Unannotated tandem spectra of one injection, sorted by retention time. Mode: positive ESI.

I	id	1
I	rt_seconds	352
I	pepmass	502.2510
129.074:276
146.086:276
168.096:281
235.009:286
255.172:302
256.162:302
276.205:411
354.278:276
367.231:385
466.294:406
466.307:339
467.329:385
499.354:349
500.329:1000
$$$$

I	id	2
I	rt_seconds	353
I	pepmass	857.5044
291.168:182
292.172:160
422.264:323
452.346:671
453.354:230
480.343:165
502.272:263
549.364:1000
550.364:216
567.375:203
710.451:481
711.454:341
728.456:283
729.468:218
$$$$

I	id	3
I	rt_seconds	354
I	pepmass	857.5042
291.171:588
378.203:205
452.349:623
480.344:368
481.348:270
549.365:883
550.365:594
567.374:294
710.449:932
711.447:498
712.452:196
728.456:1000
729.461:359
730.463:229
$$$$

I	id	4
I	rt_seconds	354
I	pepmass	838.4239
226.952:506
245.157:298
498.899:369
502.263:637
504.277:429
509.241:1000
510.237:440
520.297:447
571.984:310
583.311:310
595.312:411
806.981:345
836.418:839
836.601:333
$$$$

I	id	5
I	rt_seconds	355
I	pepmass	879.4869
335.008:318
400.188:374
502.270:369
509.232:1000
511.226:374
523.284:475
548.323:338
561.358:404
582.315:727
583.311:379
595.301:409
613.329:485
752.393:626
753.391:500
$$$$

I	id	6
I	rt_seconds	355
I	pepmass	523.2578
123.120:315
158.073:437
187.111:427
205.127:1000
206.125:413
235.022:296
245.139:277
251.174:291
277.120:281
299.145:286
359.223:272
441.138:369
468.219:471
521.280:277
$$$$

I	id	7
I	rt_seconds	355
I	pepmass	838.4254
226.954:480
348.016:467
419.185:441
469.214:388
509.236:1000
510.243:553
523.280:447
565.308:513
582.311:474
595.313:612
597.312:612
648.317:388
808.437:388
836.418:513
$$$$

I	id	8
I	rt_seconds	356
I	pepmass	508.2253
157.049:410
166.128:507
211.065:410
248.123:410
291.155:403
323.844:455
441.302:381
443.147:492
445.799:410
448.221:1000
449.227:567
450.220:559
451.236:537
467.306:403
$$$$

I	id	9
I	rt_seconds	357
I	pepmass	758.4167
187.112:421
189.140:212
287.189:227
359.217:302
461.302:284
477.336:209
493.329:683
553.349:431
554.362:352
578.382:690
613.370:241
638.402:1000
639.405:453
698.425:568
$$$$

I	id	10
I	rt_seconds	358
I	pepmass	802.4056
157.034:677
182.122:692
229.071:708
288.134:708
315.217:708
408.212:692
419.654:785
435.235:754
435.701:692
523.281:985
592.310:1000
595.339:754
636.825:738
732.431:923
$$$$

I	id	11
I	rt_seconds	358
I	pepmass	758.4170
147.119:291
175.144:288
493.326:856
494.330:353
546.364:258
553.351:469
554.353:491
578.381:1000
580.404:267
613.367:393
638.401:693
639.407:291
698.422:469
755.435:279
$$$$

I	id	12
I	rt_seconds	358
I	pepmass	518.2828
204.100:265
244.133:1000
245.135:420
259.169:280
343.232:295
348.169:415
361.242:270
392.233:550
393.234:310
415.218:265
416.238:735
455.206:305
480.297:450
515.319:405
$$$$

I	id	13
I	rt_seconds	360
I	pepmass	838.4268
165.091:348
313.149:515
341.261:355
396.219:420
417.170:384
434.243:551
509.234:507
510.239:457
518.304:551
519.305:558
520.290:1000
521.288:384
595.313:544
808.450:413
$$$$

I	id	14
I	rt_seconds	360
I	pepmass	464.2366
171.079:422
258.970:449
271.204:495
292.089:459
328.148:504
328.206:504
332.216:459
350.195:431
383.219:1000
433.012:514
435.754:431
444.295:504
462.259:826
462.367:431
$$$$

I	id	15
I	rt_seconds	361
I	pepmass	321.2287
111.043:205
131.083:209
145.106:228
165.126:212
188.122:201
257.190:209
276.210:201
279.067:251
304.224:228
318.205:240
318.685:232
319.134:209
319.187:1000
319.224:575
$$$$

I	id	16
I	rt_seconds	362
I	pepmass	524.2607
191.969:112
203.027:101
315.096:99
350.165:155
361.234:133
417.232:103
419.237:161
475.732:110
480.480:101
492.291:97
504.266:112
520.278:123
521.287:363
522.275:1000
$$$$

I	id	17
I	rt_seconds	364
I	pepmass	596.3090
196.133:144
218.113:177
263.136:494
283.136:176
283.221:120
363.190:1000
364.194:447
383.194:770
384.193:148
397.002:113
401.207:263
476.270:134
483.246:149
484.248:122
$$$$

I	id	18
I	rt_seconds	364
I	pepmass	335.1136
107.077:549
142.075:648
171.081:505
179.100:791
181.052:505
196.133:571
219.194:627
224.091:495
278.111:560
289.181:1000
306.664:516
315.206:582
321.020:758
333.197:538
$$$$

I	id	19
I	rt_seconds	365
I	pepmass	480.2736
124.114:97
126.035:72
147.040:76
150.043:72
177.089:125
248.146:1000
249.148:300
306.138:72
388.202:72
403.254:87
412.080:78
417.191:74
435.212:175
437.205:83
$$$$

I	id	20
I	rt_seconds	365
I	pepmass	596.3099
196.133:154
218.116:49
250.106:74
263.136:232
363.189:1000
364.192:174
383.195:428
384.198:110
401.204:197
451.259:50
476.271:57
483.246:204
484.246:107
568.331:110
$$$$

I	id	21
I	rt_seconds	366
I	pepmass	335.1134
51.965:431
157.089:415
166.020:1000
169.101:408
177.084:408
196.132:692
197.146:462
251.113:408
252.095:415
274.126:408
300.140:438
307.164:515
310.973:408
317.900:415
$$$$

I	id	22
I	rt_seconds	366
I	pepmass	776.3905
226.945:921
281.182:787
356.154:910
389.232:596
405.681:641
558.315:641
559.331:798
564.282:775
597.320:618
608.312:764
644.520:708
701.395:1000
772.485:618
773.420:641
$$$$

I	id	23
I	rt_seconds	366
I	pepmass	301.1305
95.086:804
122.103:679
135.117:661
139.008:697
147.113:643
157.109:857
182.071:768
189.125:715
217.154:839
221.137:839
245.082:786
245.144:1000
255.169:732
285.272:911
$$$$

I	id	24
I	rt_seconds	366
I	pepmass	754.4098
126.055:217
134.093:316
135.096:131
190.087:285
194.131:136
244.131:767
253.154:1000
254.156:283
263.145:185
397.192:138
405.233:248
502.284:224
530.289:131
599.354:157
$$$$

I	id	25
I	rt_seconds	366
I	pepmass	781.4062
70.958:145
184.080:181
226.954:157
363.685:157
399.162:166
453.762:154
503.275:160
593.307:314
596.326:429
718.028:166
776.437:187
777.421:749
778.422:1000
779.423:323
$$$$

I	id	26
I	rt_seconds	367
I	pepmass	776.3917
356.153:664
387.221:414
395.121:405
435.210:474
503.289:397
564.285:526
596.323:931
597.332:535
597.377:768
732.394:509
772.488:1000
773.505:560
774.280:405
774.385:560
$$$$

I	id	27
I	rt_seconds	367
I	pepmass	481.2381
124.113:41
206.101:51
248.147:1000
249.149:209
250.142:51
417.203:51
435.211:116
436.216:53
$$$$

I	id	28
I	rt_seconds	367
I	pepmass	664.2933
267.167:48
363.192:219
383.194:71
401.211:81
447.239:53
476.271:65
483.237:83
498.254:86
498.315:48
596.330:1000
597.333:419
598.339:153
618.311:92
619.318:55
$$$$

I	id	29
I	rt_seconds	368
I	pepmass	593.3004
196.134:167
263.135:80
281.148:58
363.190:1000
364.193:140
383.195:179
401.204:204
476.272:210
477.279:43
483.245:283
484.250:74
568.333:75
574.349:86
$$$$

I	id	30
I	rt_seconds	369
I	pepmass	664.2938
183.138:91
209.083:47
363.189:202
364.192:47
383.188:67
401.204:56
483.244:68
596.331:1000
597.332:415
598.331:49
618.320:63
619.328:80
657.420:47
657.928:55
$$$$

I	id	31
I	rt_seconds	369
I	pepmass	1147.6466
196.135:122
197.137:112
215.150:86
331.228:109
362.201:156
546.357:80
547.353:111
574.347:1000
575.353:512
576.355:195
596.334:360
597.335:134
599.342:105
666.336:87
$$$$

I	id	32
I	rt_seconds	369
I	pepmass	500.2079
67.096:363
129.974:336
137.063:349
149.104:390
177.094:726
177.114:329
194.121:329
287.128:329
308.669:377
331.160:342
354.113:363
407.745:377
485.341:1000
493.273:397
$$$$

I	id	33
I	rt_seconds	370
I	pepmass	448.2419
129.075:213
156.138:222
189.104:209
286.221:218
318.931:251
350.187:1000
351.143:209
352.180:226
399.171:243
415.316:226
417.691:209
445.253:352
445.725:230
446.242:213
$$$$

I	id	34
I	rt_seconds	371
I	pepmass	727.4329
98.099:295
191.151:324
226.949:318
278.131:364
350.187:978
371.216:307
448.259:1000
449.262:671
450.250:486
591.352:341
596.336:439
660.408:364
671.429:312
723.515:457
$$$$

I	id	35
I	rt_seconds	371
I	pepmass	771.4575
171.064:552
259.098:552
347.170:615
350.185:511
384.227:532
411.350:573
448.263:698
459.180:532
512.169:532
596.331:1000
615.180:563
620.319:886
706.430:594
710.424:521
$$$$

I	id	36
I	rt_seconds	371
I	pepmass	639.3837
202.908:270
227.120:259
233.137:397
359.215:301
360.251:502
361.230:381
364.196:254
379.099:264
389.202:275
401.173:249
513.278:291
596.329:1000
597.335:492
619.487:259
$$$$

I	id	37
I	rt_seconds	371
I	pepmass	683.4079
100.112:444
151.086:387
155.107:484
159.116:403
259.111:476
275.162:395
316.019:387
407.287:420
471.843:420
542.862:403
608.107:395
623.393:912
623.892:1000
679.477:662
$$$$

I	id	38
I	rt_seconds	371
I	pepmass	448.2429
350.186:1000
351.189:260
352.184:411
353.186:70
445.294:73
446.250:76
$$$$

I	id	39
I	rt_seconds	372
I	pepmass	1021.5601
448.255:104
596.329:1000
597.335:342
598.337:103
$$$$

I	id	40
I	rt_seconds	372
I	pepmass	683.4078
173.011:807
243.123:1000
257.103:795
315.206:735
319.219:578
371.171:891
389.225:626
391.190:891
395.722:578
448.257:663
456.135:735
604.323:602
679.477:988
681.812:638
$$$$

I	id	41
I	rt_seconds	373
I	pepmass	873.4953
350.186:202
351.191:41
352.183:69
448.259:1000
449.261:225
450.257:355
451.260:102
$$$$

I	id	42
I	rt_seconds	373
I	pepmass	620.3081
160.079:383
175.095:399
189.063:586
213.169:406
237.113:469
278.119:383
291.168:399
291.232:555
335.257:727
452.212:430
491.289:586
531.280:648
549.305:430
564.269:1000
$$$$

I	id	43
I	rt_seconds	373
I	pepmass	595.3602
141.129:477
169.121:468
180.104:1000
198.110:318
243.117:346
245.133:373
363.190:577
366.232:405
419.252:536
448.269:450
476.268:341
509.266:737
509.301:464
510.303:405
$$$$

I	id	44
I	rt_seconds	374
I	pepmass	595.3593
123.119:299
180.105:449
199.095:329
263.136:415
363.189:1000
364.191:286
375.187:265
383.194:487
398.717:261
401.210:282
419.255:265
483.247:705
509.274:509
593.436:274
$$$$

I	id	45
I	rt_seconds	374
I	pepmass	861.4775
350.178:433
398.725:433
433.215:475
448.262:641
449.261:733
496.264:433
587.230:467
733.394:450
780.423:650
833.497:633
833.564:450
834.514:475
846.357:450
859.538:1000
$$$$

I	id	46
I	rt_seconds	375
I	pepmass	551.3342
171.063:210
208.068:150
243.129:208
287.150:160
327.092:165
372.225:153
391.084:145
398.704:165
399.715:145
465.244:168
466.246:223
548.223:257
549.214:1000
549.276:223
$$$$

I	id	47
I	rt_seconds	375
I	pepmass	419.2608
121.063:256
147.126:266
159.086:275
185.094:246
219.091:261
257.192:246
274.106:261
320.988:256
322.666:251
337.201:266
341.206:657
347.185:261
398.703:1000
399.196:497
$$$$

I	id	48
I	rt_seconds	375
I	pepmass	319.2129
121.104:355
141.090:422
155.067:455
157.101:372
172.085:388
218.114:488
227.984:355
237.156:372
257.109:405
271.168:355
284.204:372
317.117:463
317.207:1000
317.254:546
$$$$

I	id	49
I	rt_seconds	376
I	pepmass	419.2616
134.990:165
149.026:159
149.128:153
150.102:198
173.136:219
221.117:201
323.167:159
333.176:201
341.202:303
359.206:165
398.700:634
399.204:1000
400.202:156
401.213:168
$$$$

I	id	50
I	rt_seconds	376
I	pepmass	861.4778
244.133:607
249.071:372
269.183:386
331.220:345
350.180:517
398.701:593
435.351:352
448.264:1000
567.310:510
587.341:462
662.286:359
781.451:379
797.419:434
859.549:593
$$$$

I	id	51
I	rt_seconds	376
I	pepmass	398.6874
136.112:162
168.105:157
175.072:160
217.013:177
257.196:288
261.149:168
279.164:171
293.139:262
319.227:1000
322.659:282
331.138:165
333.157:177
364.251:174
397.183:231
$$$$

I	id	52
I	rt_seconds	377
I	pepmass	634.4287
131.067:282
133.085:422
183.096:247
238.042:291
247.207:462
291.233:489
293.104:251
319.225:390
337.230:251
339.190:251
377.129:265
491.284:435
492.282:278
617.426:1000
$$$$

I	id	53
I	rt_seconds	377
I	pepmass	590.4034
121.065:264
133.085:267
137.070:220
247.207:388
248.208:308
291.234:418
292.232:245
331.165:205
335.253:344
398.700:670
447.262:319
573.403:1000
574.403:253
575.401:264
$$$$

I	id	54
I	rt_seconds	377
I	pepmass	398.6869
165.087:240
231.072:174
248.117:166
255.097:161
259.139:153
271.154:1000
272.155:183
273.127:213
317.157:166
319.226:480
320.231:191
322.662:226
329.126:202
379.308:163
$$$$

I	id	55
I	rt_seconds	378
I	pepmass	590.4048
146.115:119
147.082:135
157.124:142
177.107:128
263.125:131
284.184:126
291.233:167
327.186:142
372.118:119
447.253:328
448.266:145
509.192:135
573.396:1000
574.406:197
$$$$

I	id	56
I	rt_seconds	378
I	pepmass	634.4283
100.112:500
147.078:676
153.025:500
187.228:627
291.230:755
291.260:529
303.148:549
319.162:529
319.225:1000
425.713:519
451.198:745
543.685:509
596.352:519
617.433:892
$$$$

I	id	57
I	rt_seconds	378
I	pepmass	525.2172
143.055:61
159.083:73
177.110:80
187.117:59
205.123:1000
206.126:165
291.237:70
359.206:59
361.234:93
398.701:53
403.231:62
443.154:73
447.277:54
523.303:122
$$$$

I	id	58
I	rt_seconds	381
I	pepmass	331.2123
111.084:602
119.087:613
129.095:559
137.091:495
149.065:495
183.034:495
241.268:495
282.154:549
288.180:613
301.212:1000
302.226:720
310.317:613
311.159:688
329.243:527
$$$$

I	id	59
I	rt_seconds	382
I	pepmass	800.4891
350.185:70
375.251:1000
376.253:267
448.258:351
449.263:105
450.258:112
$$$$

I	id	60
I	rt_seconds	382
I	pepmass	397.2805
121.066:126
165.094:160
179.111:109
199.111:110
209.116:227
263.129:292
271.154:1000
272.159:259
279.227:94
291.239:113
319.223:522
320.243:123
378.340:182
397.285:185
$$$$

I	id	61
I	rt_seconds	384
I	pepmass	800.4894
350.186:56
375.251:1000
376.254:267
448.259:265
449.263:102
450.256:106
$$$$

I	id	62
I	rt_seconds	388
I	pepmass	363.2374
123.115:404
179.034:404
204.029:421
210.144:518
215.129:456
241.046:421
247.168:1000
248.139:447
294.185:438
317.126:570
319.116:526
360.221:474
361.193:395
361.234:649
$$$$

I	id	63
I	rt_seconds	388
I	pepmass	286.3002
97.973:667
107.089:505
159.154:636
193.123:959
197.063:475
215.132:546
219.203:535
220.180:636
223.092:505
268.260:707
269.193:515
274.166:475
284.121:525
284.325:1000
$$$$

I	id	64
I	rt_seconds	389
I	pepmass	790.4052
233.158:136
350.185:355
351.189:170
352.187:344
375.253:179
448.259:1000
449.256:432
450.256:715
487.187:133
488.221:154
688.412:167
733.403:120
746.402:172
762.425:131
$$$$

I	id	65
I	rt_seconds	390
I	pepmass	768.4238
134.094:406
162.091:306
190.085:520
211.142:370
237.129:413
251.138:302
265.107:302
267.171:1000
369.243:416
372.221:317
405.239:527
453.300:555
488.224:975
530.325:705
$$$$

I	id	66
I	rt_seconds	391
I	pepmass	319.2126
100.010:142
123.115:200
135.117:126
142.118:126
145.068:132
157.077:134
167.114:170
168.093:123
199.149:126
211.149:123
244.136:137
245.202:162
280.702:132
317.126:1000
$$$$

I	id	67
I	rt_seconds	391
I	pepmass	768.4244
126.054:393
134.096:457
162.091:518
190.087:514
237.127:489
251.141:339
267.170:741
268.172:291
334.171:294
372.233:441
405.236:335
453.302:358
488.224:1000
530.323:700
$$$$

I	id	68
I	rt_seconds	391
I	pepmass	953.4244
247.112:86
247.137:90
366.980:97
378.138:88
389.197:106
441.155:94
448.260:119
449.261:86
450.258:122
488.226:1000
489.228:243
524.280:86
525.323:97
726.711:96
$$$$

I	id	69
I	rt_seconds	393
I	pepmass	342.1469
149.138:738
173.136:738
177.124:619
197.137:643
216.966:643
231.174:655
241.048:619
266.141:631
279.226:857
301.212:774
302.120:703
306.184:1000
321.212:750
326.300:643
$$$$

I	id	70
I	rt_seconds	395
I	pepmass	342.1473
106.049:292
121.102:323
149.135:374
151.115:338
155.108:292
159.118:354
195.140:605
200.088:308
241.178:482
256.057:328
294.185:297
306.183:446
307.175:349
326.302:1000
$$$$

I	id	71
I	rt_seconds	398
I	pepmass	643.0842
222.019:796
331.222:966
332.228:521
345.165:322
364.109:432
366.112:339
408.102:1000
459.257:356
537.088:386
607.136:996
608.132:491
639.414:508
640.406:402
641.264:390
$$$$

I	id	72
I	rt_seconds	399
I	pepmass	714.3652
180.105:376
212.129:460
259.919:261
261.188:252
375.249:1000
376.257:411
395.188:451
409.208:301
410.215:270
441.233:296
669.392:296
682.364:451
683.368:376
711.655:310
$$$$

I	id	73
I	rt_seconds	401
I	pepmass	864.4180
149.096:335
192.082:335
288.143:341
366.305:369
375.252:375
385.211:687
399.226:369
480.282:500
498.295:1000
617.291:619
646.346:449
742.339:647
743.354:613
768.407:386
$$$$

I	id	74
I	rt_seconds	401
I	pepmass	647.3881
101.120:627
135.083:687
157.119:590
173.136:567
181.125:651
241.104:651
288.921:590
331.224:844
344.162:590
371.185:687
519.147:663
644.260:819
645.110:1000
645.368:675
$$$$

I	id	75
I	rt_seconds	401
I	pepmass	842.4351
142.089:591
226.956:364
229.152:409
292.134:1000
310.148:578
395.236:390
423.230:513
473.218:357
507.298:357
677.559:370
742.415:377
815.475:474
816.479:617
840.490:383
$$$$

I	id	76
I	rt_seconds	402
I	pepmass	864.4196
138.055:127
385.209:1000
386.213:270
498.295:393
499.297:138
646.343:148
726.347:156
742.340:413
743.341:203
$$$$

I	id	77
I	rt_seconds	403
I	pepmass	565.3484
135.009:558
226.955:570
235.071:581
347.189:605
371.201:651
373.871:581
402.242:581
440.714:1000
446.812:523
465.235:535
473.132:523
511.562:523
529.812:546
545.479:593
$$$$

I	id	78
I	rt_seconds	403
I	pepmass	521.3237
132.104:348
155.075:329
173.097:404
177.074:298
226.173:298
258.116:329
354.057:317
373.271:286
392.242:342
395.280:286
441.293:615
482.324:329
518.299:435
519.304:1000
$$$$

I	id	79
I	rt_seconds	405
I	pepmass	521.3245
109.103:373
123.117:448
173.142:493
182.972:373
253.222:388
259.114:373
355.249:425
503.297:410
518.300:560
518.371:649
519.262:381
519.336:820
519.367:1000
519.755:664
$$$$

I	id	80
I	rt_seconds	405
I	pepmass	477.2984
76.968:378
100.074:378
137.096:351
144.075:365
194.101:345
209.078:331
274.143:378
290.178:507
325.109:433
385.208:378
397.252:473
440.718:1000
441.219:466
443.292:365
$$$$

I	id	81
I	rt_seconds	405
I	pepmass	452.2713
162.097:302
243.022:346
243.167:492
318.238:410
319.242:361
320.205:483
371.252:380
376.141:361
416.313:839
449.195:385
449.697:1000
450.212:395
450.272:970
450.686:307
$$$$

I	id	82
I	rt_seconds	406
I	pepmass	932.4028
332.958:46
362.185:45
385.226:54
442.227:156
520.296:56
742.338:64
794.439:52
864.452:1000
865.457:554
866.453:191
866.544:57
867.458:81
886.443:123
888.413:50
$$$$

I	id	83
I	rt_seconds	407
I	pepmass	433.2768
137.095:819
138.100:449
154.125:772
226.958:240
376.318:319
391.108:437
392.123:272
412.304:1000
413.300:469
414.292:866
415.297:417
431.182:681
431.237:307
431.270:374
$$$$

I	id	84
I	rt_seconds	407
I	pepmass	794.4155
163.110:750
227.192:934
331.234:833
346.111:766
415.344:733
449.720:800
452.285:1000
455.295:750
505.284:783
537.299:733
548.952:750
575.150:733
629.379:900
768.466:850
$$$$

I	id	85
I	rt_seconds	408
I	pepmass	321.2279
135.083:604
139.036:415
139.109:425
141.071:500
143.083:472
153.127:462
162.102:425
187.145:443
197.129:510
245.089:434
263.195:434
265.999:519
319.184:698
319.221:1000
$$$$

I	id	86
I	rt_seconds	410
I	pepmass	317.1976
113.849:95
157.098:118
158.990:95
177.095:90
178.095:97
193.135:91
201.127:125
224.927:88
232.900:97
234.156:86
281.250:123
287.175:106
315.103:116
315.226:1000
$$$$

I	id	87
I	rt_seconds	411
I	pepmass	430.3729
121.059:165
158.970:173
177.111:324
191.104:139
257.193:171
293.138:168
311.295:1000
312.305:301
386.184:159
391.249:156
410.276:142
411.318:341
412.292:165
427.298:176
$$$$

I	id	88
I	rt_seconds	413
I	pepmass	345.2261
106.087:345
123.082:338
144.094:365
145.088:400
163.079:421
177.166:393
193.158:352
205.231:400
243.217:359
247.065:352
281.246:483
286.308:352
305.244:365
343.219:1000
$$$$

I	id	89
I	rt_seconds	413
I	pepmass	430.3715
115.050:192
131.086:176
165.093:303
196.828:179
226.947:192
271.153:272
277.213:179
293.136:521
296.934:188
311.295:1000
312.298:361
372.249:169
387.241:169
411.311:182
$$$$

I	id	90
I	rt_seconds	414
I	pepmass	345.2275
97.098:628
107.083:590
131.088:705
153.000:590
180.916:590
183.800:692
195.101:821
203.175:705
267.190:962
279.236:834
281.096:603
286.314:615
334.178:757
343.226:1000
$$$$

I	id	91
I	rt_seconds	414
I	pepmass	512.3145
160.097:329
201.050:284
246.084:295
252.235:284
253.228:278
270.972:335
286.171:295
332.130:278
342.208:324
433.289:727
434.314:307
449.180:324
452.312:1000
509.331:329
$$$$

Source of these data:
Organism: Cyanobacteria
Instrument: maXis
Preparation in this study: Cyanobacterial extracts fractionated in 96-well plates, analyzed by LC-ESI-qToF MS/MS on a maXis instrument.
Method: LC-ESI-qToF MS/MS, maXis
Project: Cyanobacteria
